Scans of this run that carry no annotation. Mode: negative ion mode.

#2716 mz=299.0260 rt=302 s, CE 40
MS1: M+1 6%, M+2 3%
59.0139:17 61.9885:18 78.9592:25 140.0123:23 152.9966:6 174.9934:5 201.0719:48 202.0788:100 203.0525:4 203.0873:100 208.2060:3 214.0487:34 217.0033:14 294.2595:3

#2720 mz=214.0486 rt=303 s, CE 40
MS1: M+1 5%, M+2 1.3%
63.8867:3 78.8711:3 78.9591:41 140.0121:12 141.0156:9 153.9998:6 201.0715:48 202.0788:90 202.9784:4 203.0872:100

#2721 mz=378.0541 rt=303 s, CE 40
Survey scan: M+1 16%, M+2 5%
78.9594:6 140.0130:4 175.8260:2 201.0712:43 202.0788:91 202.9763:3 203.0870:100 214.0492:11 348.0031:3 349.7592:3

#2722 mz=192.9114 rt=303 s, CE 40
57.0150:66 65.9364:70 192.9123:100

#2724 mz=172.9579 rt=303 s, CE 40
52.0300:88 53.0204:65 53.9264:83 55.9084:69 57.0156:81 57.8961:78 58.0852:79 65.0155:74 65.0934:79 68.9664:100 70.0507:71 74.0778:77 76.9415:80 81.8786:72 87.0613:62 89.8800:79 89.9002:85 89.9231:71 98.9996:84 112.9197:99 113.9904:74 114.0395:90 117.8543:94 137.0867:78 148.0611:74 150.9530:67 153.0983:95 154.9425:74 156.9451:98 161.7985:90 163.0853:88

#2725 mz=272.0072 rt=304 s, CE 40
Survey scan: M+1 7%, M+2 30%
61.9992:4 78.9591:5 140.0120:5 201.0715:39 202.0788:87 203.0513:4 203.0873:100 214.0489:10

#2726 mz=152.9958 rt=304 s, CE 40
75.5012:87 88.6166:100 101.4509:82

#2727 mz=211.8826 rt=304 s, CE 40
56.9866:3 61.9885:3 63.9625:4 64.9706:3 126.9050:25 201.0716:45 202.0788:100 203.0871:94

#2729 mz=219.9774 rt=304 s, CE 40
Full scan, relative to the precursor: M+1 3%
61.9884:36 94.9514:2 125.0249:3 201.0717:41 202.0788:94 202.9780:3 203.0871:100

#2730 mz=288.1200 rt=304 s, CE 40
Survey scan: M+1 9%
74.0252:5 115.0884:3 201.0715:47 201.9887:3 202.0564:3 202.0788:97 202.9795:3 203.0873:100

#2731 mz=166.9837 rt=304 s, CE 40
68.9961:51 148.9738:100 166.9836:90

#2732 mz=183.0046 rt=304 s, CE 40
80.2361:53 117.9896:58 183.0046:100

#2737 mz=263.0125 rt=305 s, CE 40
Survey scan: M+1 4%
59.0139:7 102.0979:3 141.0176:3 201.0714:48 202.0788:88 203.0520:3 203.0872:100 247.8893:3

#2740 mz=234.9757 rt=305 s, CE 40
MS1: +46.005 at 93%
59.0139:15 116.9287:24 137.1594:2 201.0713:49 202.0788:97 203.0517:4 203.0871:100 219.0813:3

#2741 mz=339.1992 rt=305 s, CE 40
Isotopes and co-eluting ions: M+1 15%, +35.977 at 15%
92.9281:3 105.1332:3 136.9198:3 183.0120:4 201.0715:45 202.0788:94 203.0868:100 339.2003:10

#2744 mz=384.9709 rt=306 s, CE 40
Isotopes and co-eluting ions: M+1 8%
201.0713:50 202.0556:6 202.0788:98 203.0870:100

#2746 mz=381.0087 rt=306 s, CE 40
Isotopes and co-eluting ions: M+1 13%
56.0238:3 59.0140:10 83.0371:3 174.9926:4 201.0716:56 202.0788:96 202.9785:3 203.0871:100 217.0029:13 362.4203:3

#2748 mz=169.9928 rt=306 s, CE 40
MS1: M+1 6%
50.1399:100 71.5976:84 108.8576:95

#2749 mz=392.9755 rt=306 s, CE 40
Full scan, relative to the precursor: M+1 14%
61.9884:9 146.9654:6 201.0716:44 202.0788:81 202.9782:3 203.0867:100

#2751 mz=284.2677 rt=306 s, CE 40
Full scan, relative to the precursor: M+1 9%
127.9016:3 174.9327:3 201.0714:47 202.0788:79 203.0869:100 284.2684:8

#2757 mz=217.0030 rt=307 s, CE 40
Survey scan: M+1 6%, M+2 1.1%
59.0141:15 60.0173:7 61.9329:3 174.9922:4 175.9967:5 192.9735:3 201.0712:52 202.0581:3 202.0788:92 203.0871:100

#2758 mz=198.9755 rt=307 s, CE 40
56.2298:100 138.2030:96

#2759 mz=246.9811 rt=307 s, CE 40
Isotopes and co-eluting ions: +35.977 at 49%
59.0140:6 201.0714:49 202.0788:99 203.0871:100

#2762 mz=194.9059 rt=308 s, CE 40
51.7485:71 52.0081:68 58.8437:71 79.9734:68 112.6921:75 136.5591:67 144.2804:71 159.3839:74 165.5460:64 165.6304:69 177.8954:100 190.3817:72

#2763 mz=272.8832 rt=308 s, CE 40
116.9286:20 201.0715:61 202.0788:98 203.0871:100

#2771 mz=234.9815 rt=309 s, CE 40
59.0138:29 120.9626:3 168.9892:5 201.0714:58 202.0788:86 202.9791:2 203.0870:100 219.0847:2

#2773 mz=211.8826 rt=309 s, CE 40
58.9349:3 64.9704:3 78.1050:3 105.1316:3 126.9051:20 192.2166:3 201.0718:47 202.0788:94 203.0874:100

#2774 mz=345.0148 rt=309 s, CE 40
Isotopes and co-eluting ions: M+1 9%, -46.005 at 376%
59.0140:19 109.0897:3 118.0956:3 125.8424:3 141.0171:18 201.0714:49 202.0788:95 203.0871:100

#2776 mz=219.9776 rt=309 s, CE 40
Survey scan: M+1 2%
61.9884:32 123.1273:3 201.0717:57 202.0788:100 203.0330:3 203.0870:100 206.1793:3

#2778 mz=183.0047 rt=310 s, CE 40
50.2752:79 53.8595:67 66.4590:68 81.1331:72 130.3820:76 147.1916:74 156.7958:77 183.0045:100

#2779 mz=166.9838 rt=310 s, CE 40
89.0897:50 138.9533:61 148.9732:97 166.9830:100

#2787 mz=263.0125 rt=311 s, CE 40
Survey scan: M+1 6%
59.0139:12 103.9124:3 201.0711:47 202.0788:84 203.0870:100

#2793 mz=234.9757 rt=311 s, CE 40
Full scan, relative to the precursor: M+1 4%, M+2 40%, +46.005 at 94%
59.0107:3 59.0138:13 70.8838:3 116.9286:29 194.1803:3 201.0713:54 202.0788:93 203.0874:100

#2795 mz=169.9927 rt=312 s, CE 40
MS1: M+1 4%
76.9180:86 90.1320:100 126.7372:94

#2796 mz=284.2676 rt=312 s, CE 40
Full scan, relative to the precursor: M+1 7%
61.9885:5 67.0080:3 149.9106:3 201.0714:53 202.0788:98 203.0874:100 284.2687:10

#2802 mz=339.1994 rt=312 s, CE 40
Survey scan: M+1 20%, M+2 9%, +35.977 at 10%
161.0569:4 183.0115:5 201.0719:50 202.0577:2 202.0788:99 203.0869:100 275.1158:3 339.1997:11

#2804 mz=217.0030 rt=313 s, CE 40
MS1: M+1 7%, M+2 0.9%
59.0141:21 60.0175:9 76.9359:4 124.0875:3 129.9865:3 201.0720:57 202.0788:100 203.0876:100

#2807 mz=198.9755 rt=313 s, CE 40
116.1930:100 127.9381:97

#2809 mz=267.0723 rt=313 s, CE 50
89.3517:3 201.0712:48 202.0788:94 203.0871:100

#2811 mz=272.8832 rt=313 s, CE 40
50.9896:3 63.0402:3 116.9287:30 170.9605:3 201.0714:52 202.0788:90 203.0871:100 272.8837:6

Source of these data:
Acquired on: Thermo Orbitrap Exploris 120
Preparation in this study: 25 mg colon homogenized in 80% methanol, extracted at -20°C, dried, reconstituted; HILIC (Atlantis BEH Z-HILIC) LC-MS on Orbitrap Exploris 120, negative ESI, m/z 70-1050; pooled QC.
Sample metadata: run type: pooled QC; method: QC scan range m/z 150-400; chromatography: HILIC; Atlantis Premier BEH Z-HILIC Column (2.1 × 100 mm, 1.7 μm); material: Colon
Title: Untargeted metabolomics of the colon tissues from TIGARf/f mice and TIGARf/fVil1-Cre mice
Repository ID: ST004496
